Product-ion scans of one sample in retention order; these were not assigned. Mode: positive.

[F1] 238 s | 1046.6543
1046.671 1.00
1046.552 0.04

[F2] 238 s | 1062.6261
1062.620 1.00
1046.680 0.11
1046.607 0.08
1059.320 0.04

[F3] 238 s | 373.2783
129.101 1.00
72.084 0.25
84.078 0.25
171.141 0.25

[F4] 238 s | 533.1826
278.092 1.00

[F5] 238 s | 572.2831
155.106 1.00
212.163 1.00
229.140 1.00
396.145 1.00
98.979 0.50
169.105 0.50
173.023 0.50
278.076 0.50
315.159 0.50
378.131 0.50
424.150 0.50

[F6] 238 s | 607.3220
365.300 1.00
155.012 0.70
291.262 0.37
291.283 0.22
317.067 0.22
137.136 0.15
191.178 0.15
273.242 0.15
273.265 0.15
453.309 0.15
589.292 0.15
98.980 0.07
109.099 0.07
121.100 0.07
123.114 0.07
133.099 0.07
149.136 0.07
151.109 0.07

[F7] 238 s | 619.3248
377.298 1.00
342.302 0.50
619.322 0.50
283.016 0.25
285.250 0.25
303.266 0.25
317.077 0.25
341.297 0.25

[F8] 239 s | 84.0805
56.048 1.00

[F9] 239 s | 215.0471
125.069 1.00
169.061 0.32
97.081 0.19
97.067 0.14
151.047 0.09
56.048 0.05
70.062 0.05
95.056 0.05
123.059 0.05
141.063 0.05
145.061 0.05

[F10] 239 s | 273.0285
134.059 1.00
152.068 0.67
176.100 0.67
107.085 0.33
130.081 0.33
140.070 0.33
150.057 0.33
154.081 0.33
186.043 0.33
219.071 0.33
220.068 0.33
231.129 0.33

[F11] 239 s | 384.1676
146.029 1.00
100.017 0.50
86.095 0.25
129.096 0.25
184.068 0.25

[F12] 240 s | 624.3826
184.072 1.00
365.314 0.53
283.026 0.42
364.294 0.42
444.248 0.32
155.019 0.21
283.004 0.21
289.249 0.21
290.246 0.21
342.305 0.21
363.281 0.21
443.256 0.21
444.281 0.21
243.035 0.11
265.005 0.11
266.004 0.11
272.239 0.11
284.010 0.11

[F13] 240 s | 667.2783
487.242 1.00
287.007 0.67
487.208 0.67
286.973 0.33
487.187 0.33
645.289 0.33
645.325 0.33
649.233 0.33

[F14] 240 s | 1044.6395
1044.649 1.00
1044.676 0.71
1044.558 0.14

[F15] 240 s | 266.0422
45.045 1.00
85.026 0.38
134.031 0.22
59.047 0.07
82.057 0.07
100.071 0.07
136.064 0.07
136.990 0.07
144.042 0.07
174.010 0.07

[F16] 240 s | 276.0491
276.265 1.00

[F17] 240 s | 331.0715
98.986 1.00

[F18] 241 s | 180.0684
60.989 1.00
106.063 1.00
152.073 1.00
162.091 1.00
56.958 0.50
58.993 0.50
74.058 0.50
88.023 0.50
91.020 0.50
101.005 0.50
114.037 0.50
116.036 0.50
135.063 0.50
135.099 0.50
165.069 0.50

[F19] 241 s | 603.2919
343.322 1.00
287.233 0.93
603.296 0.86
341.300 0.85
361.275 0.84
155.008 0.74
269.220 0.57
317.060 0.57
343.296 0.57
342.308 0.43
441.238 0.43
299.053 0.28
342.331 0.28
421.270 0.28
422.280 0.28
83.081 0.14
85.061 0.14
98.977 0.14

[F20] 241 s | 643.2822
643.274 1.00
463.212 0.20
463.194 0.11
286.980 0.09
283.004 0.05
283.026 0.05
286.995 0.05
401.266 0.05
621.293 0.05
203.052 0.02
264.998 0.02
318.064 0.02
401.250 0.02
461.786 0.02
481.246 0.02
625.233 0.02
625.261 0.02
641.265 0.02

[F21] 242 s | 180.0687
91.019 1.00
116.028 1.00
62.989 0.67
106.067 0.67
134.058 0.67
135.099 0.67
152.076 0.67
56.047 0.33
56.970 0.33
60.991 0.33
101.008 0.33
108.076 0.33
120.089 0.33
121.095 0.33
122.098 0.33
134.091 0.33
135.112 0.33
136.108 0.33

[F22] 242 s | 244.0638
85.026 1.00
112.054 0.15
83.049 0.06
101.064 0.06
57.036 0.04
101.053 0.04
144.101 0.04
55.055 0.02
60.077 0.02
91.025 0.02
108.032 0.02
144.111 0.02
181.046 0.02
185.082 0.02
226.062 0.02

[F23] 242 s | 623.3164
623.322 1.00
443.247 0.33
283.016 0.17
265.007 0.11
341.299 0.07
605.292 0.04
203.046 0.03
363.286 0.03
363.310 0.03
461.248 0.03
461.266 0.02
621.387 0.02
176.981 0.01
201.158 0.01
203.062 0.01
265.028 0.01
271.238 0.01
335.064 0.01

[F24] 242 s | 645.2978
645.299 1.00
465.234 0.68
286.994 0.16
286.973 0.08
623.319 0.08
287.018 0.05
623.301 0.05
627.296 0.05
283.011 0.03
311.229 0.03
403.295 0.03
443.232 0.03
463.215 0.03
464.226 0.03
623.273 0.03
627.317 0.03
627.346 0.03

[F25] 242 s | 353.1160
128.047 1.00
160.036 1.00
57.071 0.50
59.061 0.50
86.092 0.50
100.034 0.50
128.058 0.50
136.069 0.50
146.061 0.50

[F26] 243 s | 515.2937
110.071 1.00
209.136 1.00
237.121 0.67
237.132 0.67
260.078 0.67
268.158 0.67
515.290 0.67
164.106 0.33
240.178 0.33
260.064 0.33
269.164 0.33
340.246 0.33
366.216 0.33
442.112 0.33

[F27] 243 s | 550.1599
253.143 1.00
331.109 1.00
329.087 0.67
329.115 0.67
184.064 0.33
216.057 0.33
221.078 0.33
285.095 0.33
313.111 0.33
331.086 0.33
331.127 0.33
357.088 0.33
369.151 0.33
375.101 0.33
444.265 0.33

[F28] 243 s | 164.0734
119.066 1.00
70.066 0.33
136.041 0.33
147.048 0.33

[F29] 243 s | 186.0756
96.041 1.00
97.027 1.00
67.053 0.50
70.066 0.50
81.071 0.50
84.042 0.50
96.051 0.50
97.062 0.50
112.074 0.50
138.046 0.50
186.072 0.50

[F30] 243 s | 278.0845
40.963 1.00
46.060 0.33
46.069 0.33

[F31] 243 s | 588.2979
475.226 1.00
475.193 0.67
570.317 0.67
268.231 0.33
328.305 0.33
367.053 0.33
429.193 0.33
457.198 0.33
475.205 0.33

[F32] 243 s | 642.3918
642.387 1.00
339.275 0.08
339.296 0.08
341.172 0.08

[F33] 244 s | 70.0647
70.064 1.00

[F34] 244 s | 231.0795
70.061 1.00
72.078 1.00
111.026 1.00
128.051 1.00
149.069 1.00
231.078 1.00

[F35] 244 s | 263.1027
157.080 1.00
70.062 0.62
158.059 0.52
175.083 0.52
130.067 0.31
175.090 0.31
60.056 0.21
132.044 0.21
203.088 0.21
246.125 0.21
68.047 0.10
94.060 0.10
126.045 0.10
131.057 0.10
144.063 0.10
186.055 0.10
204.086 0.10
204.096 0.10

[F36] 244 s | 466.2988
466.293 1.00
244.077 0.67
245.079 0.33

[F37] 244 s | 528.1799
160.038 1.00
309.114 1.00
309.128 1.00
309.143 1.00
160.047 0.50
263.126 0.50
353.108 0.50

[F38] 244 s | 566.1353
304.126 1.00
435.213 1.00
136.074 0.80
322.137 0.60
136.084 0.40
245.184 0.40
304.106 0.40
407.225 0.40
435.252 0.40
136.061 0.20
249.163 0.20
277.111 0.20
277.174 0.20
286.107 0.20
322.112 0.20
322.122 0.20
322.130 0.20
341.302 0.20

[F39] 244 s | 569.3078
155.010 1.00
327.280 1.00
136.074 0.50
253.241 0.50
317.075 0.50
482.240 0.50
551.323 0.50

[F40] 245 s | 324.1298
192.095 1.00
84.058 0.48
87.039 0.32
109.039 0.32
98.972 0.16
103.059 0.16
162.062 0.16
211.104 0.16

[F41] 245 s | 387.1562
387.155 1.00
186.068 0.50
285.100 0.50

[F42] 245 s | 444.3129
129.102 1.00
72.076 0.33
144.103 0.33
161.132 0.33
217.149 0.33
270.175 0.33

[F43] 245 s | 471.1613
155.108 1.00
299.147 1.00
109.024 0.50
171.099 0.50
211.130 0.50
229.147 0.50

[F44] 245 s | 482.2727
133.083 1.00
261.090 1.00
283.156 1.00

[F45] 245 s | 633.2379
633.241 1.00
453.196 0.75
302.958 0.50

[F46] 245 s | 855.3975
855.397 1.00
633.238 0.12

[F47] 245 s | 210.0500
59.048 1.00
88.073 1.00
166.076 1.00
70.062 0.50
84.040 0.50
91.048 0.50
138.045 0.50
164.072 0.50
192.106 0.50

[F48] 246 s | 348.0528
348.048 1.00
127.093 0.50
330.258 0.50

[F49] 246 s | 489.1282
489.127 1.00
210.055 0.17
229.136 0.17
244.079 0.17
471.133 0.17
244.096 0.08
271.180 0.08
328.066 0.08

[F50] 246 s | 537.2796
281.048 1.00
282.050 0.67
537.275 0.67
147.058 0.33
281.034 0.33
282.064 0.33
313.260 0.33
313.278 0.33
358.100 0.33
424.200 0.33
459.177 0.33

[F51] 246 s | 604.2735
604.276 1.00
604.303 0.50
604.141 0.25
604.210 0.25
604.227 0.25
604.507 0.25
604.563 0.25

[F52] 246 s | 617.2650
437.215 1.00
617.261 0.93
437.191 0.81
286.990 0.32
435.852 0.16
437.156 0.16
558.300 0.16
573.264 0.16

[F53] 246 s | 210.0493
59.057 1.00
77.038 1.00
103.053 1.00
70.063 0.50
88.069 0.50
91.048 0.50
166.062 0.50

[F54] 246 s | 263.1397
70.067 1.00
157.069 0.22
175.083 0.22
40.959 0.11
126.050 0.11
157.081 0.11
158.060 0.11
204.084 0.11
246.107 0.11
60.044 0.06
120.078 0.06
130.071 0.06
144.073 0.06
175.100 0.06
179.120 0.06
204.104 0.06
219.079 0.06
221.107 0.06

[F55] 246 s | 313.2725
85.100 1.00
133.053 1.00
57.071 0.67
81.072 0.67
120.075 0.67
57.063 0.33
67.051 0.33
71.083 0.33
132.039 0.33
181.106 0.33
254.067 0.33

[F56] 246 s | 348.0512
348.056 1.00
160.040 0.15
184.078 0.15

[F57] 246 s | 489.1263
489.123 1.00
210.041 0.11
210.055 0.11
471.124 0.11
286.060 0.08
471.103 0.08
120.074 0.04
210.064 0.04
248.031 0.04
268.029 0.04
328.078 0.04
388.090 0.04

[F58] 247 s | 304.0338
82.947 1.00
244.086 0.43

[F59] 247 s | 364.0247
142.945 1.00
70.062 0.50
84.043 0.50
89.053 0.50
120.079 0.50
217.116 0.50
244.077 0.50

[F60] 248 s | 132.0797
58.996 1.00
86.007 1.00
117.063 1.00
77.036 0.67
57.987 0.33
89.039 0.33
105.067 0.33
115.055 0.33
117.049 0.33

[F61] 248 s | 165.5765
120.080 1.00
103.053 0.64
77.037 0.18
93.065 0.09
79.053 0.08
91.052 0.07
107.048 0.03

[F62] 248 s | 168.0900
120.077 1.00
103.052 0.54
122.083 0.40
105.066 0.22
96.044 0.20
77.038 0.17
91.056 0.14
121.083 0.11
78.042 0.09
104.054 0.09
79.050 0.07
93.069 0.07
94.077 0.07
138.053 0.07
79.059 0.05
81.057 0.05
92.055 0.05
95.074 0.05

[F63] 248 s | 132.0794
117.055 1.00
58.995 0.50
77.034 0.50
78.038 0.50
90.044 0.50
105.076 0.50
44.051 0.25
58.065 0.25
89.035 0.25
104.054 0.25
115.048 0.25

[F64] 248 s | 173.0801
117.060 1.00
85.024 0.50
85.079 0.50
118.064 0.50
146.063 0.50

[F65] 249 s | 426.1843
188.067 1.00
205.098 0.16
146.060 0.08
204.087 0.08
168.063 0.05
138.058 0.04
144.079 0.04
186.074 0.04
126.060 0.02

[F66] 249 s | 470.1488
249.059 1.00
244.077 0.38
226.075 0.03

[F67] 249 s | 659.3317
659.333 1.00
588.317 0.04
657.296 0.04
249.061 0.02
438.144 0.02
542.244 0.02
542.300 0.02
588.276 0.02
641.298 0.02
657.274 0.02

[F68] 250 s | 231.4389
85.026 1.00
70.060 0.25
85.037 0.25
120.078 0.25

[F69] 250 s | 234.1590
85.026 1.00
87.035 0.49
86.032 0.32
57.032 0.05
146.112 0.05
60.082 0.04
61.082 0.04
58.040 0.02
86.096 0.02
87.099 0.02
161.076 0.02

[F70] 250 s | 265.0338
100.079 1.00
122.070 1.00
81.043 0.50
144.047 0.50
159.028 0.50
161.048 0.50
177.996 0.50

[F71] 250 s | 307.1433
158.082 1.00
120.078 0.20
130.064 0.20
249.059 0.15
132.076 0.10
169.074 0.10
118.059 0.05
118.067 0.05
120.068 0.05
157.078 0.05
166.062 0.05
176.079 0.05
203.048 0.05
244.092 0.05
249.079 0.05

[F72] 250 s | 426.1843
188.069 1.00
205.097 0.21
204.086 0.10
146.058 0.10
138.051 0.05
168.063 0.05
186.070 0.03
144.074 0.03
118.064 0.03
159.089 0.02

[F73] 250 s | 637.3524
435.234 1.00
322.147 0.50
304.131 0.49
407.239 0.35
520.324 0.35
548.305 0.35
227.173 0.26
407.216 0.26
417.202 0.26
136.082 0.17
316.215 0.17
322.167 0.17
364.181 0.17
417.230 0.17
435.184 0.17
461.276 0.17
472.137 0.17
520.282 0.17

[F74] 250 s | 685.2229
303.068 1.00
344.099 0.58
363.085 0.38
464.135 0.38
344.080 0.38
260.051 0.23
301.068 0.23
320.055 0.23
685.233 0.23
242.035 0.15
260.035 0.15
302.059 0.15
344.117 0.15
361.066 0.15
363.064 0.15
380.114 0.15
430.090 0.15
446.098 0.15

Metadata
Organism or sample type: Homo sapiens
Instrument: ABI Sciex 6600 TripleTOF
Genotype: wild type
Strain: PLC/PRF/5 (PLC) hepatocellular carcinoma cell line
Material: Cultured cells
Run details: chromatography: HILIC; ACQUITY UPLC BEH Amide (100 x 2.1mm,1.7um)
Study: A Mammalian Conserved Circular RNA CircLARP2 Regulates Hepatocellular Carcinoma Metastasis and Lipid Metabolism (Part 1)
